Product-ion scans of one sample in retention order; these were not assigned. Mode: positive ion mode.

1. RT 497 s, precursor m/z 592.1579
86.0932  8 | 104.1069  25 | 125.0061  8 | 184.0739  100 | 409.0926  11 | 515.0797  6 | 533.0908  14 | 533.1135  15 | 574.1791  8 | 592.1571  25

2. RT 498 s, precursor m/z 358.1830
86.0984  8 | 124.9983  5 | 175.1182  9 | 184.0721  100

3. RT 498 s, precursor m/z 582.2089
86.0945  11 | 102.0525  11 | 104.1012  7 | 136.0639  11 | 184.0721  100 | 250.1022  53 | 264.0862  7 | 298.0882  33 | 399.1407  57

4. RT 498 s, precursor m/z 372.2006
84.0429  6 | 86.1011  6 | 104.1041  20 | 124.9936  7 | 130.0539  6 | 131.0542  4 | 136.0607  4 | 177.0333  4 | 184.0741  100 | 189.1630  6

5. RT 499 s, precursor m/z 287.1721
104.1070  100

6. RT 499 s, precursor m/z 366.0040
70.0609  20 | 86.0998  40 | 104.1070  100 | 138.0579  60 | 168.0577  20 | 184.0741  40 | 184.0855  20 | 306.9555  40 | 306.9653  20

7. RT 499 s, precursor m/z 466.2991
70.0609  2 | 84.0751  6 | 184.0703  4 | 184.0817  4 | 351.2226  4 | 351.2410  7 | 368.0259  4 | 368.1580  4 | 369.2400  4 | 466.3051  100

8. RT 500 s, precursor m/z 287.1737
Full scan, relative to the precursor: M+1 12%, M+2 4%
60.0827  4 | 104.1054  100

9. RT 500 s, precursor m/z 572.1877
104.1068  57 | 184.0719  18 | 206.0521  36 | 220.0740  4 | 287.1750  6 | 389.1309  100

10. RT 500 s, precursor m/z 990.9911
104.1083  2 | 180.0843  2 | 367.1255  4 | 472.1976  5 | 472.2220  5 | 472.2434  4 | 986.7109  4 | 986.7374  4 | 986.9536  7 | 990.9839  100

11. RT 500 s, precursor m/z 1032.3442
204.0881  47 | 222.0923  91 | 325.1170  24 | 384.1518  52 | 546.1965  30 | 690.2475  33 | 852.3073  39 | 870.3168  52 | 1014.3261  62 | 1032.3474  100

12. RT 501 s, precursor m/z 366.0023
72.0794  25 | 86.0944  25 | 98.0550  25 | 109.0329  25 | 126.0513  25 | 138.0460  50 | 138.0559  100 | 138.0675  25 | 168.0591  50 | 168.0774  50

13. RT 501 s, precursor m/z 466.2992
58.0663  3 | 84.0840  5 | 104.1097  3 | 105.1071  3 | 128.1107  3 | 184.0699  8 | 184.0794  5 | 351.2350  8 | 369.2500  8 | 466.3041  100

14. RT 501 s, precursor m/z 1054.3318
184.0737  4 | 367.1279  3 | 367.1548  3 | 870.2872  1 | 1018.1017  1 | 1051.0278  3 | 1054.3424  100

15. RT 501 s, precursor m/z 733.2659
104.1111  8 | 184.0718  5 | 287.1724  23 | 367.1495  100 | 550.2068  75

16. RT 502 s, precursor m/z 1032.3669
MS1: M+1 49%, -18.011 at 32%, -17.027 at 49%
204.0880  61 | 222.0859  58 | 222.1027  82 | 325.1193  50 | 384.1543  53 | 852.3108  56 | 870.3121  75 | 870.3494  56 | 1014.3702  85 | 1032.3739  100

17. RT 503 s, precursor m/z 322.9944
43.0173  19 | 60.0838  19 | 81.0288  19 | 104.1025  36 | 109.0255  100 | 127.0346  71 | 127.0473  54 | 162.9451  36 | 206.9971  54 | 207.0133  36

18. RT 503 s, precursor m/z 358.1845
86.0931  8 | 124.9965  4 | 175.1217  6 | 184.0718  100

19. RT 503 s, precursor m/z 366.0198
86.0945  40 | 104.1084  40 | 126.0531  40 | 137.0854  40 | 138.0512  100 | 168.0612  40 | 184.0797  40 | 204.0963  40 | 268.0861  40 | 288.9353  40

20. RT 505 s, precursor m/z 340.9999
81.0340  15 | 86.0946  15 | 98.9814  29 | 99.0387  15 | 109.0257  70 | 124.9983  15 | 127.0411  79 | 184.0740  100 | 186.0698  22 | 207.0076  43

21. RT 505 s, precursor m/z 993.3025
367.1286  1 | 972.2695  1 | 972.4973  2 | 989.8265  1 | 989.9149  1 | 990.2023  2 | 990.3925  2 | 990.5782  1 | 990.6357  1 | 993.3089  100

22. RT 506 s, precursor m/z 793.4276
104.1069  1 | 184.0720  1 | 367.1257  3 | 683.9016  1 | 693.3786  1 | 784.9177  3 | 785.4257  1 | 790.9449  1 | 790.9765  2 | 793.4247  100

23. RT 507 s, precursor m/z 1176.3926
184.0703  5 | 204.0865  5 | 325.1049  3 | 366.1467  5 | 528.1743  4 | 690.2525  8 | 852.3006  9 | 1014.3459  5 | 1014.3906  7 | 1176.3888  100

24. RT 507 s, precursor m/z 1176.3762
204.0744  50 | 204.0885  100 | 325.1049  50 | 366.1521  50 | 367.1315  76 | 367.1477  50 | 528.1840  50 | 690.2451  50 | 690.2931  76 | 852.3006  76

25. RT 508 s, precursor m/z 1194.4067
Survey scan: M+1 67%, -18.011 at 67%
222.0969  22 | 708.2668  18 | 870.2935  28 | 870.3267  30 | 1014.3011  17 | 1032.3086  21 | 1032.3357  38 | 1032.3989  27 | 1176.4176  43 | 1194.4058  100

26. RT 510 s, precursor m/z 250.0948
69.0331  7 | 86.9900  7 | 97.0282  100 | 100.0382  7 | 101.0160  7 | 112.0216  13 | 136.0606  31 | 140.0146  11 | 158.0286  11 | 186.0218  16

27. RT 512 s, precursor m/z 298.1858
61.0133  11 | 131.0413  16 | 136.0574  88 | 165.0887  13 | 166.1014  37 | 177.0351  13 | 178.0949  35 | 193.1125  100 | 195.1271  12 | 239.1076  88

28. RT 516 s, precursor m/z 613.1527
70.0668  15 | 72.0819  10 | 231.0372  19 | 355.0673  100 | 409.0898  14 | 466.1108  10 | 484.1172  31 | 538.1089  13 | 538.1350  25 | 595.1360  13

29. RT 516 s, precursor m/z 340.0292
86.0933  51 | 104.1070  10 | 184.0664  20 | 185.0801  20 | 185.0954  10 | 207.0055  20 | 218.9167  15 | 236.9223  20 | 262.9503  100 | 280.8877  15

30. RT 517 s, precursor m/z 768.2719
145.0492  24 | 163.0621  100 | 204.0805  22 | 222.1012  10 | 325.1100  10 | 325.1201  10 | 384.1581  14 | 546.1910  13 | 708.2445  17 | 708.2707  23

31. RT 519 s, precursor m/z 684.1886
70.0596  26 | 70.0714  26 | 104.0510  50 | 184.0719  50 | 207.0276  50 | 281.0500  50 | 340.9927  50 | 355.0670  50 | 429.0783  100 | 429.0987  100

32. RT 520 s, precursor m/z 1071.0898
952.2953  2 | 952.4038  2 | 952.5252  2 | 952.6206  2 | 1067.8558  3 | 1067.8972  2 | 1067.9890  3 | 1068.0901  3 | 1068.1176  3 | 1071.0864  100

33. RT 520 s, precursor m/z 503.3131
97.0338  33 | 100.0749  100 | 104.1085  67 | 104.1171  33 | 169.1032  33 | 206.0605  33 | 222.0173  33 | 354.0620  100 | 354.0779  67 | 375.2289  67

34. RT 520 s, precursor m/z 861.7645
260.1098  25 | 619.3330  16 | 678.7341  16 | 857.1812  25 | 857.2717  25 | 857.3087  16 | 857.3787  41 | 857.4692  100 | 857.5638  25 | 858.7453  16

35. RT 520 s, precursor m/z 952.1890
949.3157  8 | 949.4412  8 | 949.5365  6 | 949.6924  4 | 950.4504  2 | 950.5284  2 | 952.1927  100

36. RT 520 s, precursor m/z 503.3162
56.0487  50 | 100.0763  100 | 104.1056  100 | 118.0835  50 | 169.0940  50 | 228.1713  50 | 346.0093  50 | 354.0700  100 | 375.2044  50

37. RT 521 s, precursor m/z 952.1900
624.3510  2 | 949.2031  2 | 949.3200  2 | 949.4369  4 | 949.5495  8 | 949.6361  3 | 950.3897  2 | 950.4157  2 | 950.6323  2 | 952.1841  100

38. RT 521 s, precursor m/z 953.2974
56.0455  2 | 84.0442  4 | 86.0972  5 | 260.1076  6 | 260.1280  4 | 950.1168  6 | 950.1472  4 | 950.2468  4 | 950.9573  4 | 953.3074  100

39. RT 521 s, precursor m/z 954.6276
951.7505  3 | 951.8502  3 | 951.9673  5 | 951.9933  3 | 952.1017  3 | 952.8476  5 | 952.8823  3 | 952.9951  5 | 953.0732  5 | 954.6312  100

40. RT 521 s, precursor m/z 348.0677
136.0607  100

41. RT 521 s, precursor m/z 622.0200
195.0879  100 | 507.9957  100

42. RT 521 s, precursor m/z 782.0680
56.0539  31 | 70.0656  62 | 72.0783  31 | 86.0946  46 | 129.1021  99 | 186.1216  46 | 229.1146  46 | 243.0809  46 | 260.1029  100 | 782.0626  62

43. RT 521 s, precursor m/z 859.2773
72.0819  5 | 260.1143  5 | 373.1900  5 | 635.3786  5 | 678.7192  7 | 819.9254  5 | 820.3198  5 | 856.8970  7 | 857.6746  9 | 859.2721  100

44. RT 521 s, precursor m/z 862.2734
102.0554  20 | 260.1052  40 | 851.5782  40 | 859.3792  60 | 859.4657  40 | 859.5811  80 | 859.6593  60 | 859.6882  80 | 860.2486  40 | 862.2776  100

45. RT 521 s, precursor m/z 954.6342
857.6746  2 | 859.3586  2 | 859.4657  2 | 859.5728  3 | 861.9929  3 | 862.2033  2 | 951.7631  3 | 951.8671  3 | 952.8516  3 | 954.6352  100

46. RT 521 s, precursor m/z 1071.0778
954.7437  3 | 954.8392  2 | 954.9651  3 | 954.9869  6 | 955.0781  2 | 1067.6320  3 | 1067.7330  2 | 1067.9948  7 | 1068.1003  5 | 1071.0922  100

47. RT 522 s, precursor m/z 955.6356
86.0972  4 | 104.0482  4 | 129.1021  4 | 260.0984  4 | 260.1188  4 | 952.3181  8 | 952.4265  8 | 952.5262  6 | 953.4112  8 | 955.6384  100

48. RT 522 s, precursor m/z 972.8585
184.0759  100 | 185.0744  5 | 952.8559  5 | 952.9687  5 | 953.5283  7 | 954.8610  5 | 955.2084  7 | 955.2866  7 | 955.4255  10 | 955.5211  7

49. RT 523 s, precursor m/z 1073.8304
1070.6088  3 | 1070.6410  2 | 1070.6915  2 | 1070.7100  4 | 1070.7560  5 | 1070.8112  2 | 1070.8433  6 | 1070.8801  2 | 1070.9905  2 | 1073.8297  100

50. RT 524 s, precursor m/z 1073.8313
1070.6053  2 | 1070.6974  1 | 1070.7388  2 | 1070.8353  2 | 1070.8536  2 | 1071.1158  1 | 1073.8402  100

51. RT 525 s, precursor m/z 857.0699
72.0771  23 | 102.0540  11 | 260.0985  25 | 678.3719  11 | 699.7398  22 | 817.0634  14 | 817.1799  46 | 817.2040  39 | 817.3124  41 | 857.0826  100

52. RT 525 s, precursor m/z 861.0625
86.0985  10 | 260.1099  19 | 602.3365  10 | 635.6907  10 | 857.1649  29 | 857.3705  19 | 857.4734  39 | 857.5681  19 | 857.5886  19 | 861.0736  100

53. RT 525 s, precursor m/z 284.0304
46.0668  25 | 81.0301  25 | 84.0352  25 | 86.0945  50 | 86.1011  25 | 98.0552  25 | 100.0172  25 | 109.0286  50 | 126.0579  100 | 224.9540  50

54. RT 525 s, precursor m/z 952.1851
184.0759  3 | 838.9987  3 | 949.3063  3 | 949.3366  4 | 949.4405  6 | 949.4882  3 | 949.5444  7 | 949.6310  4 | 949.6656  4 | 952.1920  100

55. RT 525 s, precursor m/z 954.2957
184.0740  15 | 936.0480  4 | 942.1672  4 | 949.5488  4 | 950.2200  4 | 952.2917  11 | 952.4001  7 | 952.5215  11 | 952.6387  11 | 954.3005  100

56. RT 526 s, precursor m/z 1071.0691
951.3206  4 | 952.3091  4 | 952.3785  4 | 952.5215  4 | 954.6262  8 | 1067.9026  8 | 1067.9668  8 | 1067.9990  8 | 1068.2654  8 | 1071.0780  100

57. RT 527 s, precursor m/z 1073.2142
175.1089  50 | 856.4853  50 | 1069.6757  100 | 1069.6941  50 | 1070.1261  100 | 1070.2227  50 | 1071.5516  50

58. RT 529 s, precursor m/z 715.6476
56.0518  44 | 70.0632  73 | 72.0783  44 | 84.0416  97 | 86.0985  73 | 102.0568  93 | 104.0539  44 | 129.0957  58 | 229.1231  58 | 260.1097  100

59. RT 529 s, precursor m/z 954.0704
104.0496  1 | 104.1055  1 | 222.0172  1 | 373.1845  1 | 728.1727  2 | 950.9698  2 | 951.3295  2 | 952.0708  1 | 952.4654  1 | 954.0750  100

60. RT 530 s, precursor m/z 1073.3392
953.8624  2 | 953.9578  2 | 954.0620  3 | 954.1966  14 | 954.3051  2 | 1069.9473  2 | 1070.0116  2 | 1070.1035  2 | 1070.1449  2 | 1073.3513  100

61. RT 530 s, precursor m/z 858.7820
72.0795  5 | 102.0497  3 | 260.1052  2 | 635.3680  3 | 678.7120  3 | 818.9480  5 | 819.0727  8 | 819.2014  15 | 857.0740  4 | 858.7697  100

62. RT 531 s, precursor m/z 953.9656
184.0799  1 | 947.6846  1 | 950.8885  1 | 950.9838  1 | 951.0575  1 | 951.1008  1 | 951.2092  1 | 951.2958  1 | 951.3392  1 | 953.9632  100

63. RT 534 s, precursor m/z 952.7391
104.1070  2 | 184.0627  2 | 184.0856  2 | 222.0215  2 | 685.2185  2 | 685.2626  2 | 685.3104  2 | 934.8367  5 | 949.4586  5 | 952.7349  100

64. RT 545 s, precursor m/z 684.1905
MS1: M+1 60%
86.0998  14 | 207.0400  14 | 221.0865  22 | 341.0139  14 | 341.0373  14 | 355.0462  14 | 355.0753  39 | 355.0965  14 | 429.0963  100 | 640.2904  14

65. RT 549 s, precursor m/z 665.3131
86.0933  21 | 136.0624  21 | 428.0348  42 | 429.0413  42 | 525.0594  31 | 525.0787  21 | 536.2823  21 | 543.0527  21 | 543.0953  21 | 665.3217  100

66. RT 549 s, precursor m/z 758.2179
104.1085  50 | 221.0950  50 | 281.0411  50 | 340.9986  25 | 341.0194  50 | 355.0677  50 | 429.0733  50 | 429.1053  75 | 503.1051  75 | 758.2173  100

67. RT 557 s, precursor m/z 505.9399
70.0644  100 | 86.0972  64 | 146.9832  64 | 206.0504  100 | 233.0000  64 | 377.0384  100 | 377.0602  64 | 377.0793  100 | 385.9530  64 | 385.9750  64

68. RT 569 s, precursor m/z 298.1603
61.0078  12 | 136.0623  56 | 148.0824  8 | 165.0870  13 | 166.0942  29 | 178.1025  31 | 193.1028  100 | 194.0921  10 | 195.1311  8 | 239.1142  91

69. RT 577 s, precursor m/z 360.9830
70.0644  100 | 84.0764  100 | 88.0179  100 | 164.9317  100 | 200.9368  100 | 206.0443  100 | 206.0584  100 | 213.9572  100 | 282.8340  100

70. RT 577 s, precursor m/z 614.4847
89.0585  100 | 133.0954  50 | 206.0503  50 | 410.0681  50 | 415.2234  50 | 415.2348  50 | 450.8233  50

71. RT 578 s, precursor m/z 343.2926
86.0529  20 | 98.0581  20 | 176.0849  40 | 240.2195  40 | 240.2435  40 | 246.1118  80 | 246.1206  40 | 263.1261  40 | 263.1443  100 | 263.1626  40

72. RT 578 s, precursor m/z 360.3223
184.0723  100 | 186.0796  100

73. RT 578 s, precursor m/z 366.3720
86.0907  50 | 306.9483  100

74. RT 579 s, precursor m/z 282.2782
86.0633  100 | 102.0554  100

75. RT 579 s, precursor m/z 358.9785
146.9814  20 | 175.1238  20 | 176.1220  20 | 184.0683  100 | 185.0878  80

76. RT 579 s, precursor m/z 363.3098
88.0180  100

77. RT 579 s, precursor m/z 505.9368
322.8435  100

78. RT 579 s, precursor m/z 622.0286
206.0524  1 | 523.8842  1 | 539.9947  2 | 558.0242  1 | 620.0777  1 | 620.1372  1 | 622.0353  100

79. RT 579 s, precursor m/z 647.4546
206.0584  100 | 611.0132  100 | 611.8228  100 | 622.0388  100

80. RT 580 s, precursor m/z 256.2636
177.0837  100

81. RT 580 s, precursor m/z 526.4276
89.0493  50 | 89.0572  50 | 133.0825  50 | 327.1780  50 | 327.1983  100 | 327.2085  50

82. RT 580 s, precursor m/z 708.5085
206.0463  33 | 607.3818  67 | 654.7936  33 | 663.4122  33 | 663.4339  100 | 672.6628  33 | 672.6884  33

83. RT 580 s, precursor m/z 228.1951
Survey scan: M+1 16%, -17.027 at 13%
67.0511  100 | 67.0581  67 | 69.0648  33 | 81.0707  33 | 83.0821  33 | 95.0864  67 | 95.0933  33 | 184.0704  33 | 210.0923  33

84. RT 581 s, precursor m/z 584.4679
206.0566  100 | 548.7623  100 | 548.8248  100

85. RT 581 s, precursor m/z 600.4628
133.0826  50 | 415.2410  50 | 582.2760  100

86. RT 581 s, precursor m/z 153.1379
109.0742  100

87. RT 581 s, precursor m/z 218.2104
45.0303  50 | 69.0636  50 | 70.0657  50 | 84.0765  100 | 84.0829  50 | 88.0721  50 | 102.0924  50 | 112.1170  100 | 144.0980  50 | 218.2064  50

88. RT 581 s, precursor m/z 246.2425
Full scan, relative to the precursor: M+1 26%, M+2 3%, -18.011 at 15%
43.0552  50 | 57.0717  50 | 70.0633  50 | 88.0708  50 | 100.0749  50 | 228.2435  100 | 246.2396  100

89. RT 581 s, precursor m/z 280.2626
149.0193  100 | 150.0194  67

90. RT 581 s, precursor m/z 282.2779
46.0640  100 | 71.0809  100

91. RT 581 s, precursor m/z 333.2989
98.9856  100 | 123.0516  100

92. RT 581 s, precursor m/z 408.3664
195.1155  100

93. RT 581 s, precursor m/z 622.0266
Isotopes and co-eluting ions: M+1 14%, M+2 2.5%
540.0148  4 | 620.0748  2 | 620.1098  2 | 620.1483  4 | 622.0219  100

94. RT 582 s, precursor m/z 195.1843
45.0293  50 | 81.0757  50 | 108.0508  50 | 109.0786  50 | 135.0431  50 | 138.1157  50 | 149.0347  50 | 195.1880  100

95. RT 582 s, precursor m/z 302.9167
84.0842  100 | 98.1012  100 | 112.1080  100 | 129.1373  100

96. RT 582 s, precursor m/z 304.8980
46.0602  100 | 146.9713  100

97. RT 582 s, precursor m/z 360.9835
116.0552  100 | 324.8794  50

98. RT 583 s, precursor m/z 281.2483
57.0695  100 | 59.9902  100 | 88.0167  50 | 109.1035  50 | 116.0476  50 | 149.0193  100 | 151.0210  50 | 244.9116  100 | 248.9902  100 | 262.9185  50

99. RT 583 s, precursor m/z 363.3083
89.0612  100 | 116.0476  100 | 326.8834  100

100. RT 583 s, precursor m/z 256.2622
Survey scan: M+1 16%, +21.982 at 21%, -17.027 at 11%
45.0312  100 | 55.0506  50 | 84.0752  50 | 95.0851  50

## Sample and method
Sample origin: Homo sapiens
Instrument: ABI Sciex 6600 TripleTOF
Study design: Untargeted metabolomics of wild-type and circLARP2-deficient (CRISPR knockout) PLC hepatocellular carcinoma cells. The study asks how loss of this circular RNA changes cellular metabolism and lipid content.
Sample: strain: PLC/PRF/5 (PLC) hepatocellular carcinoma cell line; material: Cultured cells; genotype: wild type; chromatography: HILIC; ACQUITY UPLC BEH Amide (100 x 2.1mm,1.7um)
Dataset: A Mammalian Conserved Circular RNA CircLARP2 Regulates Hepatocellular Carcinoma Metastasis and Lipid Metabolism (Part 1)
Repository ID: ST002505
